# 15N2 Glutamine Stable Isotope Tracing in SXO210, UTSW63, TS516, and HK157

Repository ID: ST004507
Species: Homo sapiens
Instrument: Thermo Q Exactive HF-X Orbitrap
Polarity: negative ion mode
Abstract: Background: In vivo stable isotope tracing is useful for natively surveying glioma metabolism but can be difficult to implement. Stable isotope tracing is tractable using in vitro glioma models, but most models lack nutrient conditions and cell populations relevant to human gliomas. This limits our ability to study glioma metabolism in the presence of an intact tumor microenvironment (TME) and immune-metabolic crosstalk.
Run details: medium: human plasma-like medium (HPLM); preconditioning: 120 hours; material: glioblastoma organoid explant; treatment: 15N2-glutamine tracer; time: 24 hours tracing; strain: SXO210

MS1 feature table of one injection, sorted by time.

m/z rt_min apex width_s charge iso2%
463.013 6.66 5.8e4 17 - -
338.999 6.66 5.5e4 9 - -
212.033 6.66 5.5e4 8 - -
198.075 6.68 1.7e5 9 - -
196.065 6.68 8.6e4 29 - -
174.993 6.70 8.7e5 15 - -
237.092 6.70 8.5e5 5 - -
240.970 6.70 7.3e5 34 - -
201.026 6.70 6.8e5 21 1 -
142.020 6.70 5.4e5 46 1 -
202.988 6.70 4.2e5 20 - -
244.965 6.70 3.0e5 34 - -
132.982 6.70 2.2e5 66 - -
299.006 6.70 2.1e5 56 - -
198.039 6.70 1.1e5 9 - -
129.032 6.70 1.1e5 6 - -
116.935 6.70 9.8e4 14 - -
202.026 6.70 9.0e4 20 - -
384.951 6.70 6.3e4 15 - -
129.019 6.72 4.5e5 17 - -
158.989 6.72 2.5e5 23 - -
85.030 6.72 1.3e5 20 - -
187.010 6.72 8.5e4 16 - -
142.975 6.74 5.4e5 20 - -
220.887 6.74 7.5e4 16 - -
154.947 6.76 1.6e5 7 - -
194.906 6.76 1.5e5 6 - -
160.977 6.76 8.4e4 20 - -
232.925 6.76 8.3e4 5 - -
119.032 6.76 7.5e4 16 - -
79.958 6.76 6.0e4 15 - -
91.004 6.78 1.5e5 10 - -
89.040 6.80 2.5e5 10 - -
213.013 6.80 5.9e4 8 - -
129.032 6.82 1.0e6 7 1 -
319.095 6.82 3.0e5 9 - -
210.039 6.82 2.3e5 9 - -
259.074 6.82 2.0e5 8 - -
157.994 6.82 1.4e5 21 - -
381.010 6.82 1.2e5 58 - -
335.069 6.82 8.3e4 9 - -
396.984 6.82 7.4e4 15 - -
150.017 6.82 6.6e4 10 - -
352.105 6.82 6.0e4 35 - -
115.004 6.83 7.6e5 12 - -
166.023 6.83 7.3e5 14 - -
105.019 6.83 6.5e5 12 1 -
121.031 6.83 5.3e5 5 - -
75.009 6.83 4.5e5 8 - -
89.040 6.83 3.0e5 9 - -
170.833 6.83 2.6e5 10 - -
223.020 6.83 2.3e5 54 - -
156.994 6.83 1.2e5 13 - -
165.058 6.83 9.9e4 7 - -
155.005 6.83 9.2e4 21 - -
124.004 6.83 6.0e4 3 - -
136.863 6.83 5.5e4 15 - -
168.836 6.85 1.7e5 9 - -
141.048 6.85 1.5e5 14 - -
172.830 6.85 1.4e5 9 - -
220.996 6.89 6.6e4 34 - -
164.981 6.91 8.1e4 21 - -
256.059 6.95 5.9e4 8 - -
146.082 6.97 8.7e5 7 1 -
174.993 6.97 6.9e5 24 - -
183.028 6.97 1.8e5 9 - -
165.022 6.97 1.3e5 12 - -
141.020 6.97 1.1e5 15 - -
203.023 6.97 1.0e5 31 - -
283.030 6.97 9.6e4 15 - -
165.058 6.97 7.9e4 7 - -
139.038 6.97 6.1e4 7 - -
146.046 6.99 1.0e6 7 1 -
206.103 6.99 2.8e5 8 - -
124.991 6.99 2.1e5 9 - -
215.023 6.99 1.6e5 10 - -
217.030 6.99 1.2e5 9 - -
71.014 6.99 1.0e5 10 - -
302.122 6.99 1.0e5 9 - -
256.086 6.99 9.3e4 10 - -
144.030 6.99 7.8e4 8 - -
259.014 6.99 6.5e4 8 - -
129.032 6.99 6.3e4 3 - -
265.031 6.99 5.6e4 10 - -
215.033 7.01 3.4e5 9 - -
72.993 7.03 1.4e5 7 - -
91.004 7.03 1.4e5 9 - -
155.005 7.03 1.1e5 8 - -
84.991 7.03 1.0e5 16 - -
121.039 7.03 7.4e4 21 - -
137.036 7.05 7.7e5 6 1 -
105.019 7.05 5.9e5 12 1 -
201.113 7.05 2.0e5 7 - -
157.062 7.05 1.3e5 13 - -
128.010 7.05 1.0e5 8 - -
165.015 7.05 9.2e4 6 - -
284.052 7.05 8.1e4 8 - -
305.023 7.05 7.3e4 32 - -
179.035 7.05 6.4e4 15 - -
208.119 7.05 6.3e4 10 - -
102.020 7.07 6.9e5 8 - -
222.135 7.07 4.0e5 17 1 -
93.046 7.07 1.4e5 7 - -
262.070 7.08 2.2e5 8 1 -
202.049 7.08 1.2e5 8 - -
278.044 7.08 8.6e4 9 - -
300.026 7.08 8.5e4 10 - -
218.023 7.08 6.8e4 8 - -
163.040 7.08 5.8e4 13 - -
382.029 7.08 5.5e4 5 - -
156.912 7.10 5.6e4 15 - -
75.009 7.16 9.0e5 14 - -
99.006 7.16 5.9e5 17 - -
140.986 7.16 3.1e5 16 - -
146.966 7.16 1.4e5 8 - -
138.020 7.16 9.5e4 20 - -
119.060 7.18 1.3e5 9 - -
165.060 7.18 9.5e4 12 - -
318.922 7.18 9.0e4 12 - -
102.056 7.24 6.7e5 10 - -
165.015 7.24 1.8e5 22 - -
180.088 7.24 1.7e5 15 - -
136.007 7.24 1.6e5 23 - -
197.852 7.24 1.3e5 17 - -
228.019 7.24 1.3e5 13 - -
195.855 7.24 1.1e5 12 - -
225.215 7.24 1.1e5 15 - -
165.059 7.28 3.1e5 9 - -
120.035 7.28 1.9e5 51 - -
267.010 7.28 7.7e4 6 - -
212.835 7.28 5.7e4 19 - -
152.996 7.30 1.1e6 8 - -
83.025 7.30 6.0e4 15 - -
204.971 7.34 1.0e5 31 - -
204.913 7.34 7.4e4 21 - -
195.045 7.34 7.3e4 16 - -
99.006 7.35 6.3e5 25 - -
181.072 7.35 3.6e5 14 - -
262.955 7.35 2.6e5 38 - -
220.945 7.35 2.0e5 32 - -
246.981 7.35 1.9e5 33 - -
121.004 7.35 1.0e5 15 - -
234.976 7.35 7.9e4 20 - -
119.038 7.35 7.8e4 17 - -
440.884 7.35 7.3e4 13 - -
286.917 7.35 6.1e4 14 - -
217.048 7.35 5.9e4 17 - -
154.947 7.37 1.1e6 21 - -
170.833 7.37 1.0e6 10 - -
166.054 7.37 8.1e5 46 - -
152.002 7.37 5.5e5 10 - -
383.115 7.37 3.2e5 10 1 -
114.936 7.37 2.2e5 43 - -
116.929 7.37 1.9e5 25 - -
142.996 7.37 1.1e5 31 - -
328.985 7.37 8.9e4 31 - -
144.975 7.37 7.7e4 26 - -
194.906 7.39 7.6e5 18 - -
132.030 7.39 2.2e5 8 - -
147.947 7.39 1.6e5 47 - -
195.906 7.39 1.3e5 16 - -
181.029 7.39 8.1e4 9 - -
137.987 7.41 7.0e5 25 - -
127.076 7.41 3.1e5 8 - -
140.986 7.41 2.6e5 40 - -
181.010 7.41 2.3e5 29 - -
192.052 7.41 2.0e5 7 - -
217.108 7.41 1.4e5 7 - -
208.993 7.41 9.3e4 5 - -
141.014 7.41 8.7e4 14 - -
302.891 7.41 8.0e4 12 - -
239.077 7.43 2.7e5 14 - -
122.022 7.43 1.8e5 30 - -
446.098 7.43 1.1e5 9 - -
276.932 7.43 9.7e4 17 - -
165.026 7.43 8.3e4 9 - -
221.082 7.43 7.6e4 12 - -
456.858 7.43 7.0e4 12 - -
165.008 7.43 6.6e4 13 - -
304.981 7.43 5.9e4 7 - -
264.907 7.43 5.8e4 17 - -
167.058 7.43 5.6e4 15 - -
105.019 7.45 1.0e6 10 1 -
139.985 7.45 6.5e5 8 - -
179.056 7.45 6.2e5 14 - -
113.024 7.45 3.9e5 16 - -
71.014 7.45 2.0e5 23 - -
161.046 7.45 1.5e5 27 - -
340.924 7.45 1.4e5 16 - -
158.970 7.45 1.3e5 18 - -
292.892 7.45 1.1e5 18 - -
141.048 7.45 1.1e5 27 - -
140.002 7.45 8.9e4 14 - -
270.935 7.45 7.8e4 14 - -
141.020 7.45 7.5e4 13 - -
109.041 7.45 7.2e4 17 - -
258.982 7.45 6.4e4 13 - -
538.861 7.45 6.1e4 14 - -
176.826 7.47 1.7e5 7 - -
221.025 7.47 1.5e5 15 - -
